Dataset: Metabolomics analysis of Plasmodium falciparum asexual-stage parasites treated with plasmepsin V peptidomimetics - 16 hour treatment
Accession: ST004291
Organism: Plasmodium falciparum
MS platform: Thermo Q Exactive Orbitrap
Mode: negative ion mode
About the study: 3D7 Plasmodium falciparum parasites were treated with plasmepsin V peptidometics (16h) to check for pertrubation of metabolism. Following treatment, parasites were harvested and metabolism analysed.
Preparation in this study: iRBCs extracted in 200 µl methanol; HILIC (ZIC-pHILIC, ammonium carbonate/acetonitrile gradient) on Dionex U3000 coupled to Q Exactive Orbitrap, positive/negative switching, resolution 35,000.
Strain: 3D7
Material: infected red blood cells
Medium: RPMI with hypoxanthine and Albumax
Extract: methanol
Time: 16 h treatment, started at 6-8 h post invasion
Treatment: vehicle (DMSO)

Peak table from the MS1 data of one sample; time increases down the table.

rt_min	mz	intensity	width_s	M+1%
6.72	495.842	1.3e5	11	-
6.72	686.281	1.1e5	16	-
6.72	906.738	6.3e4	9	-
6.73	889.703	9.6e4	20	59
6.73	871.658	9.5e4	24	61
6.73	944.024	7.7e4	14	-
6.73	212.075	6.6e4	15	-
6.73	845.646	4.9e4	9	-
6.75	972.683	7.9e4	8	-
6.75	284.268	6.4e4	11	-
6.77	91.639	8.5e4	49	-
6.77	580.816	6.7e4	9	-
6.77	774.547	6.6e4	18	-
6.77	100.973	6.0e4	3	-
6.78	537.832	1.6e5	16	-
6.80	451.329	9.3e4	7	-
6.80	739.262	8.9e4	27	-
6.80	273.925	7.1e4	6	-
6.80	966.013	6.4e4	15	-
6.80	752.558	6.2e4	10	-
6.82	983.675	1.9e5	12	-
6.82	652.813	9.0e4	11	-
6.82	979.344	6.7e4	15	-
6.82	979.640	6.6e4	5	-
6.82	765.574	6.5e4	14	-
6.82	902.709	5.8e4	4	-
6.83	844.728	2.8e5	97	12
6.83	878.705	8.1e4	13	-
6.83	122.977	8.0e4	17	-
6.83	903.718	7.8e4	15	-
6.83	842.558	6.4e4	12	-
6.83	719.096	6.4e4	7	-
6.83	728.557	5.7e4	13	-
6.83	391.297	5.6e4	9	-
6.83	377.983	4.9e4	22	-
6.85	970.684	1.0e5	7	-
6.85	560.317	9.7e4	8	-
6.85	844.573	5.1e4	15	-
6.86	515.850	1.3e5	21	-
6.86	702.796	5.3e4	9	-
6.86	842.766	5.0e4	7	-
6.88	813.737	1.0e5	36	-
6.88	100.997	8.4e4	16	-
6.88	123.902	8.0e4	9	-
6.88	228.914	7.5e4	9	-
6.90	661.451	6.0e4	9	-
6.91	719.265	9.6e4	7	-
6.91	772.248	8.4e4	17	-
6.91	325.904	6.1e4	8	-
6.91	767.544	5.2e4	15	-
6.93	722.515	7.3e4	17	-
6.94	758.767	8.2e4	16	-
6.94	895.370	8.2e4	10	-
6.94	928.720	6.4e4	6	-
6.94	822.586	6.1e4	9	-
6.96	473.860	1.9e5	10	-
6.96	420.877	1.0e5	5	-
6.96	599.833	7.1e4	7	-
6.96	811.764	6.8e4	40	-
6.96	100.993	4.9e4	12	-
6.98	431.868	2.1e5	30	-
6.98	652.790	1.1e5	28	-
6.98	226.164	1.1e5	10	-
6.98	122.957	8.9e4	6	-
6.98	122.951	8.2e4	12	-
6.98	667.425	6.4e4	8	-
6.99	789.406	1.4e5	8	-
6.99	610.825	1.4e5	26	-
6.99	736.799	9.3e4	33	-
6.99	758.778	8.9e4	8	-
6.99	122.984	8.6e4	26	-
6.99	748.531	6.4e4	11	-
6.99	655.291	5.8e4	12	-
7.01	453.850	2.7e5	128	-
7.01	1098.656	1.4e5	112	-
7.01	188.906	9.7e4	7	-
7.01	686.781	7.5e4	8	-
7.01	984.178	6.8e4	7	-
7.01	101.061	6.1e4	7	-
7.03	950.692	1.6e5	13	-
7.03	767.417	1.1e5	22	-
7.03	719.265	1.0e5	7	-
7.03	705.799	9.9e4	13	-
7.03	966.016	8.7e4	8	-
7.03	228.887	7.6e4	7	-
7.03	282.940	7.0e4	15	-
7.04	802.743	2.3e5	110	-
7.04	696.778	2.0e5	35	-
7.04	707.772	1.6e5	13	-
7.04	864.727	1.0e5	22	-
7.04	508.836	8.2e4	11	-
7.04	294.938	7.6e4	36	-
7.04	683.819	6.4e4	18	-
7.04	917.729	6.3e4	13	-
7.04	377.983	5.3e4	24	-
7.06	866.719	1.0e5	11	-
7.06	845.230	6.4e4	22	-
7.06	789.784	6.2e4	11	-
7.07	825.730	2.1e5	113	-
7.07	838.061	1.1e5	9	-
7.07	864.737	8.6e4	8	-
7.07	792.245	6.8e4	19	87
7.07	1037.660	5.5e4	5	-
7.07	1056.653	5.3e4	25	-
7.09	643.798	1.5e5	18	-
7.09	760.755	1.4e5	16	-
7.09	548.826	7.0e4	12	-
7.09	754.420	5.8e4	12	-
7.09	842.558	5.5e4	9	-
7.11	188.911	1.3e5	7	-
7.11	694.808	1.0e5	12	-
7.11	122.953	1.0e5	9	-
7.11	188.963	9.8e4	9	-
7.11	504.860	9.6e4	8	-
7.11	780.760	9.5e4	13	-
7.11	100.975	8.8e4	11	-
7.11	661.454	8.0e4	4	-
7.11	557.843	7.9e4	19	-
7.11	845.645	4.8e4	19	-
7.11	206.917	4.7e4	9	-
7.12	122.977	8.6e4	9	-
7.12	739.762	7.8e4	11	-
7.12	666.782	7.7e4	16	-
7.12	228.895	7.4e4	9	-
7.12	250.036	7.2e4	7	-
7.12	842.762	5.8e4	8	-
7.12	560.817	5.7e4	29	-
7.14	769.773	1.1e5	4	-
7.14	800.772	8.4e4	12	-
7.14	686.782	6.7e4	8	-
7.14	862.678	6.1e4	12	-
7.17	101.989	1.1e5	30	-
7.17	825.229	7.2e4	20	-
7.17	379.890	7.1e4	5	-
7.17	648.121	6.8e4	15	-
7.19	886.729	8.3e4	9	-
7.19	100.979	6.9e4	16	-
7.19	906.736	5.3e4	16	-
7.20	100.998	8.0e4	10	-
7.20	887.690	7.9e4	6	-
7.20	206.987	5.5e4	13	-
7.22	981.653	6.7e4	11	-
7.22	724.774	5.5e4	12	-
7.22	699.498	5.0e4	8	-
7.24	188.972	1.2e5	13	-
7.24	495.842	1.1e5	12	-
7.24	966.013	6.5e4	7	-
7.24	812.538	6.2e4	20	-
7.24	188.903	5.7e4	11	-
7.24	749.539	5.4e4	10	-
7.25	727.781	8.2e4	6	-
7.25	633.299	7.7e4	12	-
7.25	695.467	5.5e4	9	-
7.27	979.637	6.5e4	17	-
7.27	122.958	6.0e4	15	-
7.27	135.971	5.8e4	10	-
7.27	130.087	5.8e4	12	-
7.27	185.155	5.1e4	20	-
7.27	1049.988	5.0e4	10	-
7.29	663.807	1.3e5	25	-
7.29	185.112	6.0e4	9	-
7.29	774.547	5.8e4	20	-
7.29	630.835	5.6e4	16	-
7.30	150.998	6.7e4	20	-
7.30	746.756	6.3e4	10	-
7.30	742.540	5.4e4	20	-
7.30	100.978	5.3e4	8	-
7.30	898.208	4.8e4	12	-
7.32	610.826	9.1e4	18	-
7.32	780.761	8.6e4	12	-
7.32	811.767	6.8e4	5	-
7.32	253.145	5.2e4	12	-
7.32	178.096	4.9e4	28	-
7.33	901.704	8.0e4	12	-
7.33	420.877	5.4e4	8	-
7.33	294.938	5.2e4	14	-
7.35	958.661	8.0e4	4	-
7.35	160.077	7.5e4	16	-
7.35	981.651	5.1e4	14	-
7.35	835.533	5.0e4	6	-
7.35	789.783	4.7e4	6	-
7.37	188.907	1.4e5	9	-
7.37	228.969	1.0e5	13	-
7.37	100.973	9.2e4	7	-
7.37	122.951	7.8e4	7	-
7.37	849.669	6.0e4	17	-
7.37	822.586	5.7e4	7	-
7.37	777.573	5.7e4	19	-
7.37	547.828	5.5e4	9	-
7.37	228.913	5.5e4	9	-
7.37	206.912	5.0e4	10	-
7.38	641.826	7.4e4	8	-
7.38	722.514	6.4e4	7	-
7.38	212.075	6.3e4	32	-
7.38	390.379	5.5e4	10	-
7.38	765.575	5.2e4	13	-
7.38	794.560	4.7e4	10	-
7.40	207.139	1.2e5	31	-
7.40	326.188	6.3e4	8	-
7.40	1116.642	5.0e4	14	-
7.42	791.595	8.0e4	16	-
7.42	220.147	7.6e4	25	-
7.42	842.557	6.1e4	6	-
7.42	281.249	5.8e4	14	-
7.43	221.155	1.1e5	18	-
7.43	138.020	5.3e4	11	-
7.43	325.156	4.7e4	16	-
7.43	188.962	4.7e4	9	-
7.45	284.268	9.3e4	4	-
7.45	236.105	8.8e4	20	-
7.45	758.773	8.3e4	9	-
7.45	895.655	4.9e4	12	-
7.45	201.150	4.7e4	8	-
7.46	162.903	2.6e5	12	-
7.46	164.900	1.8e5	10	-
7.46	129.092	8.9e4	17	-
7.46	165.019	8.6e4	29	-
7.46	887.689	5.5e4	9	-
7.46	862.679	5.5e4	12	-
7.46	213.161	5.0e4	8	-
7.48	181.992	8.0e4	10	-
7.48	134.061	7.5e4	15	-
7.48	247.072	5.3e4	10	-
7.48	460.328	5.0e4	16	-
7.48	755.234	4.9e4	8	-
7.48	211.098	4.7e4	10	-
7.50	171.139	1.4e5	27	-
7.50	297.153	1.2e5	20	-
7.50	199.007	1.0e5	23	-
7.50	420.877	6.3e4	7	-
7.50	119.050	5.4e4	9	-
7.50	748.531	5.3e4	6	-
7.50	860.613	4.9e4	7	-
7.51	764.571	1.6e5	67	-
7.51	652.788	1.3e5	6	-
7.51	199.171	1.2e5	48	-
7.51	265.147	5.4e4	8	-
7.51	239.129	4.8e4	6	-
7.51	586.363	4.7e4	5	-
7.53	243.196	6.1e4	4	-
7.53	219.176	5.3e4	9	-
7.53	201.114	4.9e4	16	-
7.55	171.012	1.3e5	5	-
7.55	249.079	9.8e4	5	-
7.55	312.172	9.6e4	17	-
7.55	668.341	9.1e4	5	-
7.55	182.989	8.0e4	6	-
7.56	339.200	1.8e5	27	-
7.56	569.265	1.6e5	9	-
7.56	122.000	1.6e5	29	-
7.56	141.092	1.1e5	10	-
7.56	227.202	8.4e4	25	-
7.58	381.203	2.3e5	23	-
7.58	480.309	1.4e5	4	-
7.58	1151.703	1.4e5	3	-
7.59	277.145	2.9e5	25	-
7.59	239.140	2.5e5	26	-
7.59	335.101	1.7e5	5	-
7.59	235.170	1.6e5	30	-
7.59	173.118	1.5e5	7	-
7.59	524.299	1.4e5	6	-
7.59	260.130	1.4e5	4	-
7.61	173.082	1.8e5	3	-
7.61	213.077	1.7e5	6	-
7.61	582.341	1.7e5	9	-
7.61	145.087	1.4e5	8	-
7.61	215.092	1.3e5	5	-
7.61	127.077	1.2e5	6	-
7.61	201.077	1.1e5	5	-
7.62	663.259	2.9e5	6	-
7.62	198.041	2.8e5	4	-
7.62	178.051	2.7e5	5	-
7.62	117.056	2.6e5	3	-
7.62	182.046	2.5e5	3	-
7.62	480.995	2.4e5	4	-
7.62	137.025	1.3e5	21	-
7.62	199.061	1.2e5	5	-
7.62	170.046	9.4e4	6	-
7.62	87.045	9.3e4	6	-
7.64	349.985	2.6e5	4	-
7.64	378.242	2.5e5	4	-
7.64	309.992	2.3e5	4	-
7.64	455.949	2.1e5	4	-
7.64	254.698	1.9e5	5	-
7.64	266.028	1.5e5	3	-
7.64	173.046	8.0e4	6	-
7.65	482.756	2.5e5	4	-
7.65	481.750	1.4e5	5	-
7.67	676.429	1.0e5	4	-
7.68	163.964	8.4e4	7	-
7.70	873.674	1.4e5	35	-
7.70	158.991	8.5e4	4	-
7.72	389.136	1.2e5	9	-
7.72	864.722	8.5e4	8	-
7.72	228.895	5.8e4	5	-
7.73	296.908	2.4e5	95	-
7.73	194.064	1.3e5	8	-
7.75	207.953	2.9e5	128	-
7.75	167.961	1.7e5	12	-
7.75	188.916	8.6e4	9	-
7.76	124.972	1.5e5	19	-
7.76	122.958	1.3e5	27	-
7.76	100.979	9.9e4	18	-
7.76	524.869	8.8e4	12	-
7.76	379.889	7.7e4	12	-
7.76	939.709	7.2e4	7	-
7.76	185.112	6.2e4	10	-
7.78	970.691	1.7e5	28	-
7.78	160.025	1.1e5	7	-
7.78	810.530	9.4e4	6	-
7.78	847.658	8.0e4	23	-
7.79	303.909	1.9e5	16	-
7.79	348.888	1.7e5	104	-
7.79	188.911	1.6e5	10	-
7.79	122.954	1.0e5	14	-
7.79	580.816	7.0e4	5	-
7.81	228.908	1.7e5	45	-
7.81	368.885	1.5e5	61	-
7.81	860.049	1.3e5	7	-
7.81	874.676	9.5e4	8	-
7.81	206.930	8.2e4	14	-
7.81	169.070	7.3e4	9	-
7.83	469.140	1.1e5	12	-
7.83	719.766	1.1e5	12	-
7.83	234.065	8.2e4	9	-
7.83	966.012	8.1e4	10	-
7.83	944.024	7.8e4	8	-
7.84	133.992	2.1e5	10	-
7.84	822.754	1.1e5	9	-
7.86	122.983	1.0e5	10	-
7.86	122.950	9.8e4	8	-
7.86	100.995	7.1e4	14	-
7.87	873.381	1.3e5	8	-
7.87	716.790	9.7e4	9	-
7.87	277.144	7.7e4	13	-
7.87	547.828	7.2e4	21	-
7.89	228.969	1.2e5	10	-
7.89	613.300	1.1e5	12	-
7.89	150.056	8.4e4	8	-
7.89	800.773	7.4e4	10	-
7.90	601.806	1.6e5	25	-
7.90	1098.655	1.5e5	31	-
7.90	442.864	1.4e5	27	-
7.90	228.913	1.0e5	6	-
7.90	727.782	7.1e4	9	-
7.90	931.192	6.5e4	10	-
7.92	401.370	2.6e5	107	-
7.92	402.872	2.3e5	93	-
7.92	758.780	1.0e5	8	-
7.92	746.756	1.0e5	7	-
7.92	633.296	6.7e4	8	-
7.94	826.732	9.8e4	14	-
7.94	769.772	7.7e4	16	-
7.94	357.908	7.6e4	14	-
7.94	225.173	5.1e4	32	-
7.95	568.833	2.0e5	55	-
7.95	295.406	1.9e5	29	-
7.95	686.281	1.2e5	21	-
7.95	724.773	9.1e4	6	-
7.95	100.002	8.7e4	9	-
7.95	825.227	7.2e4	15	-
7.97	683.442	2.3e5	11	-
7.97	188.954	1.8e5	94	-
7.97	674.799	1.7e5	11	-
7.97	707.771	1.4e5	6	-
7.97	730.787	9.4e4	6	-
7.97	898.208	9.3e4	6	-
7.97	666.780	8.1e4	8	-
7.97	783.464	7.8e4	7	-
7.98	368.384	2.4e5	116	-
7.98	855.728	1.1e5	18	-
7.98	1071.977	8.2e4	7	-
8.00	188.925	1.8e5	98	-
8.00	760.755	1.3e5	13	-
8.00	198.041	9.7e4	5	-
8.00	272.018	7.1e4	13	-
8.01	188.968	1.7e5	15	-
8.01	122.983	1.3e5	10	-
8.01	100.997	1.1e5	7	-
8.01	485.854	9.5e4	9	-
8.03	780.762	1.4e5	11	-
8.03	188.916	1.1e5	8	-
8.03	1001.332	9.4e4	8	-
8.03	298.190	7.1e4	13	-
8.05	825.730	1.9e5	71	-
8.05	739.261	1.1e5	7	-
8.05	874.676	9.7e4	6	-
8.05	325.904	9.6e4	10	-
8.05	762.485	7.5e4	11	-
8.05	334.918	4.9e4	4	-
8.06	431.868	2.1e5	26	-
8.06	876.690	1.2e5	7	-
8.06	772.247	1.1e5	5	-
8.06	115.040	1.1e5	13	-
8.06	641.824	7.4e4	6	-
8.06	845.228	6.8e4	14	-
8.08	208.954	2.3e5	79	-
8.08	736.798	9.8e4	15	-
8.08	100.972	9.0e4	9	-
8.08	1089.643	7.1e4	9	-
